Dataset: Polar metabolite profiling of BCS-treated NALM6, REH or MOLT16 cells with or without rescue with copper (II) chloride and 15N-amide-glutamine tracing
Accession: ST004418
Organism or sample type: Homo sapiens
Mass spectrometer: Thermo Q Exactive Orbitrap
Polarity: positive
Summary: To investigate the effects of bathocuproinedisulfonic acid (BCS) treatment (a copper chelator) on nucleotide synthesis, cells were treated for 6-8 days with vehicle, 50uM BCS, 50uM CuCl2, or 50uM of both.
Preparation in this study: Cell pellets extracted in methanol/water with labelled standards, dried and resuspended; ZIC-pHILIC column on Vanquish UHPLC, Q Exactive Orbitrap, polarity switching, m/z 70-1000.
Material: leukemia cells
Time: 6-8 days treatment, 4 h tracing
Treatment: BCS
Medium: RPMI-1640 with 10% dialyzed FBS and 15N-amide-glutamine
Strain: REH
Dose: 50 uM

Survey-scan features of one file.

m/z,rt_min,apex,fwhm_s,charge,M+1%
540.795,19.68,8.9e4,9,-,-
668.740,19.68,8.6e4,9,-,-
372.828,19.70,6.5e5,11,-,-
412.821,19.70,4.9e5,11,-,-
478.793,19.70,4.0e5,9,-,-
456.812,19.70,1.5e5,9,-,-
600.732,19.70,1.4e5,9,-,-
558.829,19.70,1.4e5,9,-,-
434.829,19.70,1.4e5,12,-,-
496.831,19.70,1.1e5,12,-,-
702.747,19.70,1.1e5,8,-,-
518.813,19.70,9.8e4,11,-,-
664.793,19.70,9.7e4,9,-,-
578.750,19.70,9.0e4,11,-,-
138.091,19.70,8.9e4,40,-,-
662.732,19.70,8.6e4,12,-,-
640.748,19.70,8.2e4,6,-,-
113.107,19.73,3.5e5,59,-,-
494.768,19.73,2.7e5,11,-,-
96.928,19.73,2.6e5,6,-,-
350.847,19.73,2.5e5,14,-,-
279.158,19.73,2.1e5,49,-,-
399.249,19.73,1.8e5,54,-,-
534.761,19.73,1.4e5,9,-,-
328.865,19.73,1.4e5,15,-,-
472.786,19.73,1.1e5,9,-,-
550.736,19.73,1.0e5,11,-,-
374.826,19.73,9.7e4,11,-,-
680.763,19.73,9.0e4,11,-,-
618.765,19.73,8.7e4,9,-,-
144.933,19.73,8.6e4,15,-,-
580.812,19.73,8.3e4,11,-,-
412.846,19.73,8.3e4,11,-,-
196.938,19.73,8.2e4,17,-,-
556.766,19.73,8.0e4,9,-,-
678.702,19.73,7.7e4,9,-,-
178.874,19.75,6.8e5,6,-,-
388.802,19.75,5.4e5,14,-,-
428.795,19.75,3.3e5,12,-,-
308.855,19.75,1.7e5,12,-,-
512.805,19.75,1.2e5,14,-,-
161.050,19.75,1.1e5,40,-,-
616.703,19.75,1.1e5,11,-,-
596.786,19.75,1.0e5,11,-,-
144.922,19.75,9.8e4,17,-,-
160.893,19.75,8.9e4,8,-,-
156.946,19.75,8.1e4,24,-,-
119.040,19.75,7.9e4,30,-,-
718.721,19.75,7.9e4,8,-,-
430.793,19.75,7.8e4,9,-,-
366.820,19.78,2.7e5,15,-,-
510.742,19.78,2.5e5,12,-,-
202.892,19.78,1.9e5,20,-,-
450.803,19.78,1.3e5,14,-,-
612.757,19.78,1.2e5,15,-,-
160.894,19.78,1.2e5,9,-,-
574.804,19.78,1.1e5,15,-,-
428.820,19.78,1.0e5,18,-,-
696.738,19.78,1.0e5,12,-,-
550.762,19.78,9.3e4,14,-,-
534.787,19.78,9.1e4,12,-,-
160.910,19.78,9.0e4,14,-,-
634.739,19.78,8.5e4,12,-,-
512.740,19.78,7.7e4,9,-,-
444.769,19.80,2.7e5,17,-,-
324.829,19.80,2.4e5,18,-,-
734.696,19.80,1.2e5,12,-,-
390.800,19.80,1.0e5,12,-,-
227.183,19.80,9.2e4,40,-,-
170.118,19.80,8.1e4,40,-,-
404.776,19.83,4.0e5,17,-,-
526.717,19.83,2.1e5,17,-,-
466.777,19.83,1.5e5,15,-,-
528.779,19.83,1.3e5,17,-,-
406.774,19.83,1.3e5,17,-,-
712.713,19.83,1.1e5,17,-,-
488.761,19.83,1.0e5,17,-,-
160.907,19.83,9.9e4,18,-,-
650.714,19.83,9.4e4,15,-,-
528.715,19.83,8.0e4,14,-,-
80.954,19.85,1.9e5,23,-,-
628.731,19.85,1.6e5,14,-,-
344.838,19.85,1.6e5,17,-,-
239.149,19.85,1.5e5,46,-,-
590.778,19.85,1.4e5,17,-,-
160.908,19.85,1.2e5,18,-,-
244.883,19.85,1.1e5,18,-,-
666.689,19.85,1.1e5,14,-,-
446.767,19.85,9.2e4,18,-,-
338.804,19.88,8.0e5,15,-,-
382.794,19.88,3.2e5,15,-,-
460.744,19.88,2.3e5,15,-,-
340.802,19.88,2.2e5,15,-,-
444.795,19.88,1.7e5,15,-,-
728.688,19.88,1.5e5,14,-,-
750.666,19.88,1.1e5,15,-,-
164.898,19.88,9.2e4,17,-,-
384.792,19.88,8.9e4,15,-,-
138.920,19.90,2.0e5,14,-,-
644.706,19.90,2.0e5,12,-,-
282.145,19.90,1.8e5,20,-,-
504.735,19.90,1.3e5,15,-,-
566.732,19.90,1.1e5,15,-,-
96.928,19.93,8.7e5,14,-,-
260.857,19.93,3.2e5,14,-,-
111.092,19.93,2.7e5,56,-,-
180.872,19.93,2.2e5,12,-,-
542.691,19.93,1.7e5,14,-,-
476.717,19.93,1.5e5,12,-,-
422.748,19.93,1.4e5,12,-,-
766.641,19.93,1.4e5,11,-,-
160.895,19.93,1.3e5,15,-,-
262.855,19.93,8.6e4,12,-,-
492.691,19.93,8.0e4,9,-,-
300.810,19.95,5.1e5,12,-,-
232.841,19.95,2.8e5,11,-,-
123.040,19.95,2.3e5,38,-,-
482.751,19.95,1.4e5,14,-,-
520.709,19.95,1.3e5,12,-,-
239.139,19.95,1.2e5,40,-,-
176.868,19.95,9.9e4,8,-,-
682.659,19.95,9.8e4,9,-,-
476.743,19.95,9.6e4,9,-,-
354.778,19.98,5.7e5,12,-,-
139.123,19.98,4.4e5,45,-,-
143.040,19.98,2.5e5,32,-,-
436.724,19.98,2.2e5,11,-,-
622.723,19.98,1.5e5,11,-,-
414.743,19.98,1.2e5,9,-,-
760.631,19.98,9.1e4,9,-,-
172.920,19.98,8.9e4,14,-,-
598.682,19.98,7.9e4,9,-,-
